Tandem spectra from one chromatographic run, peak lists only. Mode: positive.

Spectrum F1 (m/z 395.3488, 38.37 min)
- 118.064 (11)
- 134.093 (24)
- 134.108 (8)
- 135.099 (22)
- 252.172 (6)
- 252.182 (17)
- 253.161 (22)
- 323.266 (31)
- 324.257 (100)

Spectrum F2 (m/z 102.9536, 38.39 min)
- 57.889 (8)
- 58.068 (100)
- 59.070 (7)
- 72.083 (11)
- 74.097 (13)

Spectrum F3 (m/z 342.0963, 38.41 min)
- 80.947 (21)
- 82.945 (11)
- 152.059 (12)
- 153.064 (14)
- 166.072 (7)
- 182.071 (7)
- 201.052 (10)
- 301.069 (17)
- 324.145 (12)
- 342.098 (100)

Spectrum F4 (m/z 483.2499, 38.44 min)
- 69.046 (14)
- 409.248 (100)

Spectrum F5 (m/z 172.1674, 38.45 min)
- 70.069 (9)
- 84.048 (12)
- 89.909 (13)
- 98.959 (13)
- 126.091 (20)
- 143.071 (27)
- 144.077 (11)
- 156.077 (64)
- 157.090 (100)
- 172.164 (47)

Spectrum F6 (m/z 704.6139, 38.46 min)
- 704.505 (5)
- 704.544 (100)
- 704.605 (30)
- 704.633 (23)

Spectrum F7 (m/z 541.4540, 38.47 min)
- 256.268 (69)
- 257.268 (100)
- 283.268 (31)
- 284.059 (31)
- 284.260 (70)
- 285.300 (44)
- 311.293 (69)
- 312.293 (67)
- 312.321 (28)
- 328.199 (33)

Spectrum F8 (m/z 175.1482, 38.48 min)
- 57.937 (45)
- 78.019 (5)
- 92.902 (100)
- 98.957 (26)
- 133.928 (34)

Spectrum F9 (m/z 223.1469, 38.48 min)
- 104.046 (16)
- 119.000 (8)
- 121.031 (23)
- 149.022 (22)
- 164.988 (18)
- 189.020 (10)
- 191.000 (100)
- 207.027 (23)
- 207.036 (51)
- 208.141 (20)

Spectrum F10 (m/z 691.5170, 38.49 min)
- 57.075 (100)

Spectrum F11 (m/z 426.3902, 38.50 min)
- 82.945 (11)
- 111.039 (26)
- 366.202 (46)
- 426.384 (100)

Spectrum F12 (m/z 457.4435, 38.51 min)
- 80.949 (43)
- 147.117 (32)
- 254.837 (21)
- 256.808 (63)
- 256.833 (63)
- 258.811 (63)
- 366.372 (100)

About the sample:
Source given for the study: vinegar
Instrument: Agilent 5977B,  TripleTOF5600
Material: commercial vinegar
Title: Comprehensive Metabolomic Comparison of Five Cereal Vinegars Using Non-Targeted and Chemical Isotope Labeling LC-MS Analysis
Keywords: GC-MS, LC-MS
Accession: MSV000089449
